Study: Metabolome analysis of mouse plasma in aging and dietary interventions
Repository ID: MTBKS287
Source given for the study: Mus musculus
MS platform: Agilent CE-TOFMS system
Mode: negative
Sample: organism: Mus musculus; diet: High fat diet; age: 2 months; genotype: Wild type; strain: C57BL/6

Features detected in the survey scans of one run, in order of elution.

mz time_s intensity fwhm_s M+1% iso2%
61.846 293 1.4e3 6 - -
61.094 293 2.9e3 5 - -
118.047 293 1.9e3 13 - -
118.704 293 1.7e3 5 - -
58.905 295 4.0e3 8 - -
58.753 295 4.3e3 9 - -
121.175 295 2.6e3 3 - -
61.810 296 1.5e3 7 - -
92.224 297 4.4e3 4 - -
121.412 297 1.9e3 5 - -
121.381 297 1.9e3 5 - -
194.983 298 2.3e3 13 - -
106.025 298 2.1e3 10 - -
94.997 299 1.4e3 3 - -
118.603 300 1.8e3 7 - -
121.547 300 1.7e3 8 - -
61.879 301 1.4e3 8 - -
120.600 301 3.5e3 5 - -
120.906 301 2.6e3 7 - -
118.028 301 1.9e3 5 - -
120.932 302 2.5e3 5 - -
118.964 302 1.8e3 11 - -
194.988 303 2.3e3 5 - -
120.287 303 5.3e3 5 - -
92.503 303 2.2e3 7 - -
94.991 303 1.5e3 17 - -
120.332 304 4.9e3 7 - -
60.491 304 3.9e3 5 - -
60.917 305 2.6e3 7 - -
119.885 305 7.4e3 5 - -
60.546 305 4.0e3 6 - -
61.782 305 1.6e3 9 - -
118.634 306 1.7e3 3 - -
60.184 307 6.6e3 13 - -
92.224 307 4.6e3 9 - -
58.900 307 4.1e3 11 - -
121.720 307 1.5e3 4 - -
89.024 307 1.4e3 18 - -
60.166 307 6.7e3 7 - -
60.337 307 5.0e3 10 - -
121.355 307 2.0e3 7 - -
118.565 307 1.7e3 7 - -
73.030 307 1.4e3 130 - -
120.172 309 7.3e3 5 - -
58.860 309 4.0e3 6 - -
91.036 309 2.0e3 5 - -
92.162 309 5.8e3 5 - -
92.195 309 4.9e3 11 - -
92.313 309 3.5e3 4 - -
61.089 309 3.2e3 13 - -
58.883 310 4.2e3 5 - -
58.909 310 4.2e3 6 - -
60.690 310 3.1e3 4 - -
92.408 310 2.7e3 7 - -
119.930 311 6.9e3 5 - -
120.280 311 5.5e3 5 - -
294.981 312 1.8e3 162 - -
61.600 312 1.7e3 10 - -
106.025 313 2.0e3 11 - -
120.779 313 2.9e3 4 - -
61.719 313 1.6e3 6 - -
121.214 314 2.2e3 3 - -
118.122 314 2.0e3 5 - -
58.789 315 4.1e3 8 - -
134.044 315 3.1e3 43 - -
61.682 315 1.5e3 3 - -
92.313 316 3.6e3 22 - -
92.291 316 3.6e3 6 - -
194.988 316 2.6e3 7 - -
60.184 317 6.8e3 5 - -
92.279 317 3.9e3 5 - -
61.153 317 2.4e3 9 - -
123.993 317 2.0e3 26 - -
60.166 318 6.7e3 5 - -
60.464 318 4.4e3 11 - -
58.611 318 3.5e3 7 - -
61.435 318 1.9e3 7 - -
77.023 318 1.9e3 6 - -
61.499 318 1.7e3 8 - -
60.944 319 2.5e3 6 - -
65.996 319 1.4e3 7 - -
106.021 319 2.2e3 21 - -
118.927 320 1.7e3 7 - -
60.500 321 4.0e3 4 - -
120.549 321 3.7e3 9 - -
61.117 321 2.7e3 6 - -
120.172 322 7.3e3 11 - -
92.341 322 3.1e3 4 - -
60.148 323 7.1e3 7 - -
59.949 323 7.3e3 6 - -
119.821 324 8.6e3 7 - -
58.615 324 3.5e3 5 - -
120.861 324 2.7e3 5 - -
58.918 325 4.0e3 7 - -
118.261 325 2.2e3 7 - -
118.907 325 1.6e3 8 - -
60.446 325 4.6e3 8 - -
66.001 325 1.4e3 10 - -
58.749 326 4.0e3 4 - -
92.570 326 1.8e3 6 - -
120.242 327 5.7e3 6 - -
118.046 327 1.8e3 8 - -
106.025 328 2.0e3 5 - -
61.801 328 1.5e3 6 - -
120.485 329 4.0e3 10 - -
119.962 329 6.7e3 7 - -
121.143 329 2.7e3 9 - -
61.504 329 1.7e3 7 - -
60.166 330 7.0e3 7 - -
58.909 330 4.1e3 4 - -
60.586 330 3.5e3 5 - -
72.995 330 1.7e3 56 - -
60.265 331 5.8e3 4 - -
60.337 331 5.1e3 5 - -
58.878 331 4.2e3 8 - -
60.840 331 2.8e3 5 - -
134.047 331 2.2e3 4 - -
118.122 331 2.1e3 6 - -
118.084 331 1.9e3 5 - -
121.419 331 1.8e3 5 - -
61.107 331 3.0e3 11 - -
62.084 331 1.4e3 6 - -
120.472 333 4.3e3 5 - -
120.600 333 3.5e3 5 - -
92.196 333 4.7e3 4 - -
60.935 333 2.6e3 7 - -
60.776 334 2.9e3 9 - -
121.489 334 1.8e3 3 - -
118.698 334 1.7e3 6 - -
106.025 335 1.8e3 23 - -
94.995 335 1.6e3 20 - -
120.702 336 3.2e3 9 - -
58.971 337 4.4e3 5 - -
60.849 337 2.7e3 5 - -
194.988 338 2.1e3 11 - -
61.089 338 3.0e3 5 - -
61.281 338 2.1e3 5 - -
61.728 338 1.5e3 4 - -
94.991 340 1.5e3 15 - -
120.172 340 7.3e3 12 - -
58.914 340 3.9e3 6 - -
120.907 340 2.6e3 13 - -
92.336 341 3.1e3 7 - -
134.043 341 2.9e3 15 - -
58.514 341 2.4e3 4 - -
61.226 341 2.1e3 7 - -
61.929 341 1.3e3 3 - -
344.977 341 1.3e3 46 - -
106.021 342 1.8e3 10 - -
61.486 342 1.8e3 9 - -
61.957 342 1.4e3 5 - -
61.682 342 1.6e3 4 - -
120.274 343 5.5e3 5 - -
58.971 343 4.3e3 3 - -
60.491 343 4.0e3 9 - -
62.028 343 2.5e3 7 - -
60.166 344 6.9e3 15 - -
60.369 344 4.9e3 5 - -
61.445 344 1.9e3 3 - -
61.655 344 1.8e3 7 - -
60.958 344 2.5e3 6 - -
194.983 344 2.4e3 7 - -
61.326 344 2.0e3 10 - -
91.037 345 1.8e3 5 - -
61.609 345 1.7e3 9 - -
77.022 345 1.7e3 23 - -
59.909 346 8.1e3 7 - -
120.523 346 3.9e3 7 - -
118.298 346 2.1e3 6 - -
121.368 346 2.1e3 6 - -
120.644 346 3.2e3 7 - -
124.036 346 3.0e3 57 - -
75.983 346 2.2e3 5 - -
118.273 346 1.9e3 5 - -
61.897 346 1.4e3 6 - -
121.169 347 2.4e3 7 - -
61.308 347 2.1e3 7 - -
61.563 347 1.7e3 11 - -
121.201 348 2.3e3 4 - -
60.781 348 3.0e3 5 - -
118.729 348 1.8e3 13 - -
682.023 348 1.6e3 37 - -
92.162 349 6.2e3 10 - -
62.031 349 2.6e3 5 - -
60.554 350 3.8e3 3 - -
118.261 350 2.0e3 4 - -
118.932 350 1.8e3 17 - -
117.958 350 1.5e3 5 - -
61.746 350 1.5e3 3 - -
59.940 351 7.8e3 5 - -
58.838 351 4.4e3 5 - -
118.128 351 1.9e3 6 - -
58.865 352 4.6e3 7 - -
134.047 352 2.6e3 7 - -
60.527 352 3.9e3 6 - -
96.973 352 1.5e3 77 - -
120.255 353 5.6e3 5 - -
194.989 353 2.5e3 8 - -
294.982 354 2.0e3 23 - -
106.021 354 1.9e3 12 - -
